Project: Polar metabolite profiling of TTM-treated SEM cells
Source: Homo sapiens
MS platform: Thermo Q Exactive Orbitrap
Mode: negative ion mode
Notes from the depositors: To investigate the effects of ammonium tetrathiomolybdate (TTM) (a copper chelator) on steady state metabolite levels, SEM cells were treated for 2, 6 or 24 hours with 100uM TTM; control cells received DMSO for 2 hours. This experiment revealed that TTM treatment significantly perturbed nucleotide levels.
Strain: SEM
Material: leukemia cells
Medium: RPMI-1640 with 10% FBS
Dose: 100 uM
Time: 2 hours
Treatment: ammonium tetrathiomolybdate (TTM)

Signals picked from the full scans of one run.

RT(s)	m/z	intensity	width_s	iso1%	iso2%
628	374.072	2.7e5	16	-	-
628	335.025	2.5e5	8	-	-
628	193.007	2.5e5	23	-	-
628	146.024	2.2e5	19	-	-
628	109.029	2.0e5	12	-	-
628	154.947	1.9e5	17	-	-
628	348.093	1.9e5	10	-	-
629	188.056	2.0e5	12	-	-
630	381.048	3.1e6	5	-	-
630	350.041	2.8e6	5	-	-
630	249.042	2.7e6	7	-	-
630	320.030	2.5e6	5	-	-
630	335.042	1.8e6	6	-	-
630	257.981	1.5e6	5	-	-
630	259.022	1.5e6	15	-	-
630	337.058	1.4e6	5	-	-
630	333.059	9.6e5	10	-	-
630	306.052	9.4e5	6	-	-
630	295.885	8.8e5	8	-	-
630	253.056	7.9e5	13	-	-
630	337.041	7.8e5	24	-	-
630	503.054	7.7e5	6	-	-
630	313.020	7.5e5	20	-	-
630	297.882	6.2e5	13	-	-
630	259.984	4.9e5	6	-	-
630	602.986	4.7e5	6	-	-
630	326.925	3.7e5	44	-	-
630	394.991	3.4e5	29	-	-
630	437.074	3.3e5	5	-	-
630	138.986	3.1e5	7	-	-
630	363.037	3.1e5	16	-	-
630	260.992	2.8e5	38	-	-
630	394.985	2.5e5	19	-	-
630	137.035	2.3e5	14	-	-
630	423.058	2.1e5	10	-	-
630	289.020	2.0e5	8	-	-
631	385.026	1.9e6	23	-	-
631	201.051	2.4e5	20	-	-
631	365.993	2.3e5	20	-	-
633	280.977	4.9e5	23	-	-
633	88.988	3.8e5	16	-	-
633	477.032	2.5e5	8	-	-
633	388.089	1.9e5	14	-	-
634	407.008	9.3e5	13	-	-
634	105.015	9.1e5	7	-	-
634	350.053	3.4e5	19	-	-
634	538.080	3.1e5	9	-	-
634	398.979	2.4e5	5	-	-
634	439.053	2.0e5	6	-	-
635	198.985	6.9e5	10	-	-
635	133.008	5.7e5	7	-	-
635	105.024	3.4e5	19	-	-
635	449.037	3.1e5	39	-	-
635	428.028	2.8e5	28	-	-
635	363.032	2.2e5	8	-	-
635	116.983	2.1e5	21	-	-
636	376.997	1.4e6	10	-	-
636	131.035	1.1e6	21	-	-
636	270.061	5.9e5	14	-	-
636	88.988	5.8e5	13	-	-
636	274.024	5.0e5	9	-	-
636	203.000	2.6e5	9	-	-
636	408.086	2.5e5	14	-	-
636	386.029	2.1e5	15	-	-
637	263.040	3.0e6	60	-	-
637	247.026	2.1e6	13	-	-
637	275.021	2.0e6	9	-	-
637	305.032	1.6e6	14	-	-
637	219.031	1.2e6	13	-	-
637	168.990	5.8e5	13	-	-
637	246.030	4.8e5	12	-	-
637	352.981	4.6e5	13	-	-
637	304.035	3.8e5	12	-	-
637	306.046	3.7e5	17	-	-
637	336.093	3.5e5	20	-	-
637	237.999	2.7e5	13	-	-
637	347.002	2.4e5	12	-	-
638	445.052	9.5e5	12	-	-
638	86.025	8.2e5	15	-	-
638	290.020	5.7e5	16	-	-
638	252.044	2.5e5	8	-	-
638	250.028	2.1e5	15	-	-
639	289.032	9.9e5	19	-	-
639	444.062	7.6e5	12	-	-
639	408.046	2.8e5	12	-	-
641	396.971	1.6e6	19	-	-
641	71.014	8.4e5	14	-	-
641	705.970	6.3e5	12	-	-
641	189.004	4.5e5	14	-	-
641	185.082	2.3e5	14	-	-
641	109.029	1.9e5	7	-	-
642	348.025	3.2e6	20	-	-
642	320.030	2.3e6	5	-	-
642	291.016	2.0e6	16	11	-
642	414.051	1.8e6	12	21	-
642	277.037	1.6e6	6	-	-
642	219.014	1.6e6	10	-	-
642	350.072	1.2e6	21	28	-
642	105.022	9.6e5	14	-	-
642	408.059	6.6e5	12	41	-
